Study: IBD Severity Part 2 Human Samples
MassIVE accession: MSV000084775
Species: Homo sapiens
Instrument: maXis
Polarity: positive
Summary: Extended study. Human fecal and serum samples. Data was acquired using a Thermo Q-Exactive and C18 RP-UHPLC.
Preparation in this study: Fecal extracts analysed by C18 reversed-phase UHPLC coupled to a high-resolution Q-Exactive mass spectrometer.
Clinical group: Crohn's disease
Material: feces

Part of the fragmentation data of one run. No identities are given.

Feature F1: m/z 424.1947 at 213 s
> 25 %: [180.1020]
5–25 %: [124.0759, 181.1044]
≤ 5 %: [72.0789, 86.0928, 106.0680, 110.0952, 120.0806, 121.0903, 125.0780, 138.0898, 166.0842, 179.0950, 182.1106, 207.0825, 242.1016, 246.1077, 299.1071, 303.1699]

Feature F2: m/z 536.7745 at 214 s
> 25 %: [527.7646, 528.2641]
5–25 %: [166.0870, 245.1305, 528.7645, 534.7490]
≤ 5 %: [70.0649, 84.0806, 112.0740, 120.0811, 187.1447, 215.1355, 217.1346, 229.1517, 256.1487, 265.1181, 272.1587, 279.1333, 295.1590, 303.1715, 343.2337, 353.1470, 473.6875, 527.2003, 529.2661, 529.7504, 535.1560, 535.2529]

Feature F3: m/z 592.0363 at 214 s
> 25 %: [576.3892]
5–25 %: [70.0659, 86.0964, 120.0803, 183.1121, 201.1225, 215.1309, 216.1064, 235.1070, 246.1281, 263.0992, 263.1367, 267.1493, 269.1595, 392.1926, 471.1947, 491.2559, 577.3925, 579.2849, 589.2448, 589.3334, 589.7570]
≤ 5 %: [279.1233, 367.6692, 376.1883, 400.7527, 523.2523, 547.1766]

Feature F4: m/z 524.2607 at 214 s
> 25 %: [86.0965, 120.0801, 150.0589, 199.1823, 227.1751]
5–25 %: [72.0793, 87.1021, 121.0835, 141.1030, 159.0930, 161.0710, 177.1017, 180.1023, 200.1811, 205.0985, 207.0790, 207.1132, 213.0893, 215.1389, 228.1734, 231.1145, 295.1641, 296.1726, 326.0810, 354.1449, 407.1749, 414.3316, 441.1261]

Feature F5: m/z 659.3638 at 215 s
> 25 %: [229.1536]
5–25 %: [120.0797, 157.0621, 175.0721, 228.0986, 230.1568, 246.1062, 279.1361, 305.1455, 315.1298, 333.1431, 334.1478, 376.2211, 413.2433, 429.2679, 493.2888, 493.7918, 536.8083, 545.2913, 650.3556, 650.8479, 657.3829, 659.3602]
≤ 5 %: [247.1166, 288.1189, 299.1361, 582.2616, 593.8202]

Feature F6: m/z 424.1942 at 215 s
> 25 %: [180.1012]
5–25 %: [124.0746, 181.1051, 303.1713]
≤ 5 %: [86.0975, 90.9749, 110.0699, 120.0809, 125.0804, 131.0831, 138.0907, 167.0777, 182.1076, 188.0710, 230.1562, 291.1252, 421.2044]

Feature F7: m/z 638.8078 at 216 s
> 25 %: [608.7893, 609.2916, 609.7927, 638.8010]
5–25 %: [163.0602, 490.3530, 530.2356, 530.7374, 585.2729, 585.7762, 599.7841, 600.2839, 600.7863, 610.2949, 629.7963, 630.2988]
≤ 5 %: [70.0649, 133.0500, 145.0486, 229.1542, 295.0996, 325.1148, 531.2377, 586.2820, 592.3874, 593.3900, 601.2881, 630.7953]

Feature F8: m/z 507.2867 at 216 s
> 25 %: [120.0807, 201.1235, 229.1169, 279.1696, 283.1079]
5–25 %: [72.0805, 102.0538, 121.0826, 132.1022, 202.0863, 219.1130, 229.1562, 230.1220, 231.1132, 241.0983, 249.1232, 250.1277, 255.1109, 301.1193]
≤ 5 %: [159.1126, 187.1092, 202.1231, 215.1388, 233.1633, 280.1697, 284.1137, 320.1610, 505.2939]

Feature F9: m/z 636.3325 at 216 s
> 25 %: [608.7890, 609.2917]
5–25 %: [133.0500, 163.0588, 295.0993, 490.3504, 530.2347, 585.2687, 599.7819, 600.2849, 609.7933, 629.7946, 630.3003]
≤ 5 %: [70.0651, 85.0296, 115.0390, 145.0495, 229.1563, 325.1119, 491.3609, 530.2770, 530.7368, 585.7753, 592.3895, 600.7872, 601.2748, 610.2917, 630.8016]

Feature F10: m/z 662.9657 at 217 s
> 25 %: [120.0804, 201.1232, 229.1186, 229.1555, 251.1487, 302.1482, 364.2329, 376.1822, 415.2324]
5–25 %: [86.0965, 143.0791, 212.1029, 267.1469, 303.1582, 327.1668, 346.2254, 347.2268, 365.2405, 377.1874, 488.5440, 493.2859, 520.6993, 523.2496, 598.6731, 620.2970, 622.0347, 640.9993, 659.3593]

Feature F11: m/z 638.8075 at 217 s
> 25 %: [608.7878, 609.2917, 609.7908, 638.8003]
5–25 %: [145.0503, 163.0597, 229.1538, 295.1053, 490.3542, 530.2352, 530.7401, 599.7832, 600.2860, 600.7884, 610.2938, 610.7924, 629.8011, 630.2932]
≤ 5 %: [133.0490, 325.1141, 423.2645, 425.2693, 553.2995, 583.3077, 585.2654, 585.7745, 592.3850, 636.3724]

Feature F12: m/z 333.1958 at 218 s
> 25 %: [70.0648, 110.0710, 130.0640, 159.0918, 178.1320, 188.0696, 223.1552, 251.1506]
5–25 %: [86.0969, 111.0746, 132.0812, 138.0666, 146.0588, 170.0599, 173.0928, 183.1490, 189.0726, 206.1280, 224.1574, 235.1181, 241.0978, 252.1501, 256.1445, 283.1066, 288.1468, 301.2009, 318.2310, 328.2117]

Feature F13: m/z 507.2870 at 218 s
> 25 %: [120.0805, 201.1232, 229.1178, 241.0975, 255.1132, 283.1090]
5–25 %: [70.0671, 72.0814, 84.0433, 86.0935, 121.0860, 147.1177, 159.0916, 188.0732, 197.1323, 225.1211, 230.1237, 231.1121, 232.1199, 240.0875, 250.1261, 263.1434, 266.1285, 279.1698, 284.1093, 301.1197, 316.1763, 333.1276]

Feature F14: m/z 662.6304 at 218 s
> 25 %: [251.1525, 346.2223, 364.2343, 415.2350]
5–25 %: [110.0709, 187.1070, 223.1549, 302.1512, 303.1535, 362.1706, 365.2400, 416.2404, 475.2493, 476.2574, 516.2307, 591.7856, 622.0229]
≤ 5 %: [70.0678, 120.0801, 185.0928, 211.1448, 229.1193, 286.1354, 347.2283, 352.1685, 592.2841, 592.7852, 647.3651]

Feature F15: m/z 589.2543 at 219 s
> 25 %: [215.1043, 219.1497, 362.1708, 433.2453, 461.2383]
5–25 %: [72.0814, 84.0805, 86.0954, 120.0793, 132.1020, 185.0913, 187.1075, 229.1550, 231.1697, 247.1445, 284.1954, 302.1493, 303.1528, 318.0941, 328.1910, 340.2589, 346.1971, 357.2083, 363.1747, 462.2430]
≤ 5 %: [227.1781, 248.1445, 314.1636]

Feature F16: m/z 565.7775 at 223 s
> 25 %: [535.7604, 536.2626, 565.7711]
5–25 %: [457.2065, 457.7065, 512.2448, 526.7558, 527.2579, 527.7582, 536.7635, 556.7639, 557.2662]
≤ 5 %: [70.0656, 121.0643, 145.0509, 163.0612, 458.2076, 490.3548, 512.7448, 513.2402, 518.2421, 521.2512, 528.2412, 528.7491, 537.2651, 547.7598, 557.7670, 564.1770]

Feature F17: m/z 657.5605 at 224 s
> 25 %: [594.3937, 654.4125]
5–25 %: [86.0953, 229.1194, 229.1554, 267.1500, 523.2557, 526.7645, 535.7678, 536.2606, 565.7755, 566.2725, 566.7794, 593.3853, 595.3974, 636.4017, 653.4091, 655.4150]
≤ 5 %: [201.1221, 269.1573, 286.1425, 304.1060, 316.1886, 417.1949, 495.2779, 576.3879, 596.3871, 641.6243]

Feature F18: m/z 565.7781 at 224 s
> 25 %: [526.7559, 535.7607, 536.2639, 565.7722]
5–25 %: [457.2062, 457.7075, 512.2432, 512.7443, 527.2554, 527.7573, 536.7635, 537.2643, 556.7657, 557.2689]
≤ 5 %: [70.0639, 115.0383, 121.0644, 145.0489, 163.0591, 458.2074, 490.3514, 498.2311, 513.2457, 518.2499, 518.7486, 528.2493, 528.7559, 557.7742]

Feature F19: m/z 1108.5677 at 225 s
> 25 %: [1108.5526]
5–25 %: [1048.5365, 1049.5317]
≤ 5 %: [490.3604, 592.3824, 634.4003, 1030.5206, 1050.5460, 1051.5488, 1090.5537, 1091.5256, 1093.5593, 1104.5240, 1105.5367, 1106.5309]

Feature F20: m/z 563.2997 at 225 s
> 25 %: [535.7618, 536.2638]
5–25 %: [457.2075, 457.7069, 490.3564, 512.2413, 526.7548, 527.2571, 536.7646, 556.7678]
≤ 5 %: [81.0334, 86.0957, 115.0387, 120.0818, 121.0653, 127.0406, 163.0592, 197.1303, 215.1434, 259.0798, 295.1004, 430.3322, 512.7443, 513.2402, 517.7484, 527.7585, 537.2736, 557.2592]

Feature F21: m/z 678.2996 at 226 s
> 25 %: [302.1499]
5–25 %: [70.0648, 159.0911, 205.0964, 303.1524, 678.2919]
≤ 5 %: [71.0686, 84.0808, 129.1015, 160.0950, 185.0901, 188.0722, 284.1401, 304.1567, 357.2182, 389.1824, 571.9083, 577.5825, 577.9114, 578.5823, 590.2626, 594.5900, 594.9236, 609.9327, 662.9587, 663.8027, 671.9524, 672.9545]

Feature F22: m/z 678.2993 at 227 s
> 25 %: [302.1498]
5–25 %: [70.0647, 205.0947, 303.1530, 678.2934]
≤ 5 %: [84.0797, 159.0962, 185.0930, 235.1079, 240.1349, 256.1435, 284.1386, 304.1593, 385.1855, 498.3182, 534.2903, 566.5851, 590.2651, 595.2712, 600.3207, 617.2064, 637.0365, 664.3129, 672.6374, 676.3560]

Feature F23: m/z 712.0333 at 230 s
> 25 %: [212.1031, 213.0993, 290.1273, 312.1620, 325.1910, 346.6701, 382.2107, 396.2101, 482.2039, 558.2935, 671.8292, 672.3322, 672.8326, 692.3367, 693.3434]
5–25 %: [70.0655, 184.1042, 201.1206, 247.1449, 360.2287, 401.1631, 457.2422, 501.7559, 514.2547, 586.8033, 595.2797, 626.3228, 673.3387]

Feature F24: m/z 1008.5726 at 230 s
> 25 %: [782.3938, 783.4014, 1008.5636]
5–25 %: [278.1541, 637.2820, 685.3375, 784.3903]
≤ 5 %: [180.1015, 433.1938, 734.4308, 782.3062, 785.4080]

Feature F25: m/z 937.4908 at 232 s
> 25 %: [820.4053, 937.4806]
5–25 %: [204.0878, 315.1700, 348.1402, 430.2437, 445.2232, 506.2468, 517.2701, 572.2837, 580.3156, 585.2738, 586.2758, 610.2971, 650.2850, 673.3440, 693.3527, 694.2447, 708.3160, 721.3289, 761.2982, 802.3862, 821.4135, 920.4374, 935.7755]
≤ 5 %: [216.0963, 478.2385, 722.3325]

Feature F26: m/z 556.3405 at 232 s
> 25 %: [199.1810, 227.1753, 229.1549]
5–25 %: [70.0649, 86.0959, 200.1828, 230.1564, 243.1681, 328.2249]
≤ 5 %: [72.0799, 120.0817, 127.0835, 145.0946, 159.0919, 169.1356, 170.1356, 180.1011, 183.1506, 197.1289, 211.1430, 215.1443, 228.1798, 249.0990, 281.2251, 326.2413, 329.1606, 329.2211, 553.3192]

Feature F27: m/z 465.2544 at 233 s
> 25 %: [86.0964, 120.0808, 188.0717, 285.1613, 344.1730]
5–25 %: [84.0779, 121.0826, 144.0799, 146.0608, 156.0774, 189.0760, 205.1004, 233.1658, 234.1673, 286.1597, 343.1696]
≤ 5 %: [103.0531, 107.0859, 173.1134, 179.1006, 265.0692, 295.1549, 318.1817, 345.1843, 458.9857]

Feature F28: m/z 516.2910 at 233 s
> 25 %: [229.1550]
5–25 %: [70.0648, 84.0817, 104.0536, 120.0818, 165.0557, 180.1032, 183.1487, 215.1460, 230.1564, 261.0880, 263.1475, 302.1518, 388.2052, 388.7180, 389.1907, 502.2669, 503.2806]
≤ 5 %: [159.0916, 167.0799, 221.1091, 246.0552, 306.6989, 347.1423, 357.1509, 384.2740, 491.2322, 514.3545]

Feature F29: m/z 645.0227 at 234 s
> 25 %: [333.0627]
5–25 %: [133.0862, 229.1542, 311.0795, 334.0636, 335.0664]
≤ 5 %: [263.1432, 265.1423, 461.7021, 544.1923, 569.3012, 610.2860, 642.2903]

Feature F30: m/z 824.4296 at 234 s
> 25 %: [217.1192, 316.1866, 362.1722, 410.1702, 461.2399, 481.2465, 509.2392, 510.2440, 608.3061, 609.3105]
5–25 %: [120.0805, 247.1428, 263.1005, 317.1917, 346.2111, 363.1746, 411.1766, 462.2441, 464.2299, 482.2419, 563.2816, 580.3108, 581.3214, 610.3141]
≤ 5 %: [199.1435, 382.1744, 483.2568, 511.2364]

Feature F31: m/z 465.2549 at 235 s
> 25 %: [86.0966, 120.0810, 233.1646, 344.1741]
5–25 %: [85.0316, 103.0521, 110.0686, 121.0838, 135.0418, 146.0611, 159.0931, 185.1505, 188.0709, 189.0741, 204.1079, 262.1667, 285.1620, 297.1228, 299.1449, 343.1663, 345.1672, 346.1275, 367.0362, 385.0569, 413.0109, 413.0662]

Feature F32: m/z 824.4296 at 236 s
> 25 %: [217.1187, 362.1743, 410.1721, 461.2412, 481.2428, 509.2413, 510.2402, 608.3087, 609.3113]
5–25 %: [120.0805, 218.1168, 219.1529, 247.1451, 263.1018, 264.1034, 284.1286, 301.1559, 316.1854, 363.1772, 411.1726, 462.2438, 463.2370, 464.2161, 563.2959, 580.3082, 581.3134, 610.3173, 824.4235]

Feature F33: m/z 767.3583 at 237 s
> 25 %: [376.0270, 519.2001, 767.3503]
5–25 %: [110.0742, 243.1355, 244.1279, 312.1526, 343.1635, 358.0125, 375.9830, 376.1838, 394.1802, 450.2358, 468.2469, 520.2007, 521.2131, 551.2877, 564.9749, 590.3101, 596.2978, 642.2669, 644.0130, 765.3314]

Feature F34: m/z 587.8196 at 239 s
> 25 %: [215.1394]
5–25 %: [201.1232, 216.1439]
≤ 5 %: [70.0652, 86.0956, 104.0521, 120.0787, 129.1024, 169.1310, 202.1271, 217.1345, 229.1177, 229.1591, 244.1305, 245.1300, 317.1756, 344.1496, 346.1791, 347.1756, 358.2123, 359.2124, 488.2525, 489.2562, 540.3130, 557.9988, 584.3180, 585.2715, 586.0465]

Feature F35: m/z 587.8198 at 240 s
> 25 %: [215.1391]
5–25 %: [70.0656, 201.1225, 216.1422, 346.1837, 358.2105]
≤ 5 %: [86.0966, 120.0774, 129.1003, 185.1259, 217.1417, 229.1520, 233.1640, 244.1260, 262.1562, 329.1487, 343.1513, 347.1875, 376.2198, 455.2826, 475.1785, 475.2533, 489.2599, 490.2724, 542.2734, 558.0121, 573.3374, 585.2809]

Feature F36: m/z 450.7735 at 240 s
> 25 %: [187.1071]
5–25 %: [86.0951, 120.0866, 142.0862, 169.0990, 185.1631, 188.1096, 215.1025, 275.2096, 318.1862, 369.2586, 449.2417]
≤ 5 %: [72.0797, 127.0858, 132.0800, 159.0896, 180.0975, 201.1248, 216.1096, 225.1036, 240.1590, 272.1790, 276.2119, 289.0464, 311.1778, 343.1802, 343.7162, 344.1658]

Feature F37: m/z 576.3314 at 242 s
> 25 %: [86.0961, 143.1162, 171.1136, 172.1126, 229.1534, 235.1074, 263.1386, 284.1945, 300.1589, 345.2100, 572.7986, 573.3216]
5–25 %: [69.0714, 120.0825, 127.1081, 201.1210, 231.1521, 244.0075, 475.2536, 516.7812, 519.6136, 574.2806]

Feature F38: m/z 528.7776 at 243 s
> 25 %: [86.0970, 120.0777, 303.1674, 337.0913, 402.1972, 411.2002, 416.3531, 457.2006, 457.7058, 519.7603, 520.2626, 525.7465]
5–25 %: [142.0265, 229.1565, 294.1167, 295.0965, 356.0956, 371.0978, 401.4139, 417.3532, 468.1981]

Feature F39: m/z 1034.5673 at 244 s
> 25 %: [1034.5570]
5–25 %: [337.1868]

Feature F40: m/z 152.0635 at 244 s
> 25 %: [126.0473, 150.0461, 152.0614]
5–25 %: [102.0456, 103.0516]
≤ 5 %: [76.0280, 125.0377, 127.0479]

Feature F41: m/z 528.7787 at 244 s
> 25 %: [115.0405, 133.0476, 142.0247, 167.0883, 275.1262, 302.2284, 331.2253, 332.2340, 337.0787, 349.2374, 352.1569, 355.0952, 402.2052, 424.0710, 436.8490, 454.8563, 457.2072, 457.7029, 458.2099, 498.1810, 520.2792]

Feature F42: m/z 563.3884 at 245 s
> 25 %: [563.3801]
5–25 %: [86.0941, 185.1639, 237.0275, 276.1674, 389.2292, 493.1022, 561.3437]

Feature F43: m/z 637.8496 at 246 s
> 25 %: [229.1552, 355.1597]
5–25 %: [70.0660, 132.1013, 183.1437, 185.1628, 226.1154, 230.1564, 340.1874, 341.2184, 356.1627, 373.1917, 398.2448, 502.2307, 545.3023, 546.3105, 583.3145, 584.3105]
≤ 5 %: [120.0792, 209.0932, 213.1570, 318.1832, 345.1461, 360.2362, 517.3125, 564.3273, 565.3075, 577.2693]

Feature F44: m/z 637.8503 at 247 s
> 25 %: [229.1536, 284.1965]
5–25 %: [86.0950, 102.0521, 132.0997, 171.1110, 185.1635, 199.1827, 203.1104, 226.1183, 230.1652, 261.1568, 285.1912, 340.1903, 345.1411, 355.1568, 359.2030, 369.2903, 446.2317, 452.2208, 463.1849, 497.2742, 532.6254, 546.3311, 562.2571, 583.3094, 600.2637, 636.2941]

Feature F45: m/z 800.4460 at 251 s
> 25 %: [217.1185]
5–25 %: [218.1199, 288.1550, 470.2615, 583.3453]
≤ 5 %: [86.0967, 171.1126, 226.9493, 289.1587, 357.1763, 358.1806, 399.2202, 416.2481, 471.2710, 499.3257, 531.2828, 572.3027, 584.3519, 645.3640, 669.4362, 692.3869, 696.4287, 697.4261, 714.9103, 729.3698, 740.4180, 788.4269, 791.4276]

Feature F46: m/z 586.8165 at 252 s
> 25 %: [343.1638]
5–25 %: [129.1004, 213.1616, 263.1328, 393.2056, 411.1991, 462.2091, 463.2051, 464.2216, 465.2251, 466.2207, 467.2425, 521.2579]
≤ 5 %: [222.1377, 229.1558, 261.1600, 481.2551, 549.3045, 569.2704]

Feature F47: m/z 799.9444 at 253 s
> 25 %: [217.1181]
5–25 %: [218.1230, 288.1558, 583.3431, 791.4305]
≤ 5 %: [143.1194, 219.1239, 289.1584, 357.1771, 416.2457, 417.2508, 425.2324, 442.2906, 470.2639, 531.2761, 546.3293, 555.3458, 584.3412, 644.0188, 644.3598, 656.3555, 667.1656, 691.8785, 692.3767, 696.4205, 740.9044, 788.4185, 791.9326]

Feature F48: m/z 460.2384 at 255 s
> 25 %: [167.0849]
5–25 %: [109.0298, 136.9189, 152.0655, 159.1161, 168.0892, 277.0223, 294.1366]
≤ 5 %: [196.9017, 213.1146, 410.1886]

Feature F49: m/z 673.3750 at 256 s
> 25 %: [244.0796, 673.3676]
5–25 %: [86.0958, 204.0866, 245.0842, 452.2774, 453.2793, 671.3553]
≤ 5 %: [197.1267, 342.1567, 342.2410, 420.1709, 445.1542, 450.2582, 454.2760]

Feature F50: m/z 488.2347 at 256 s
> 25 %: [167.0850]
5–25 %: [168.0866, 429.2339, 447.2420]
≤ 5 %: [107.0839, 110.0710, 162.1129, 163.0928, 165.0733, 180.1018, 196.1039, 220.0388, 239.1221, 287.1339, 383.1579, 469.3809, 483.2640]

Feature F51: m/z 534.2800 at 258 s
> 25 %: [129.1019, 147.1125, 337.2527, 411.2219, 429.2317, 447.2425, 448.2487, 465.2524, 483.2618, 483.3597, 484.3589, 501.3686, 519.3776]
5–25 %: [84.0807, 105.0686, 130.0858, 209.1353, 213.1619, 227.1444, 319.2417, 320.2420, 393.2172, 430.2333, 465.3548, 466.2569, 484.2663, 493.2442, 511.2608]
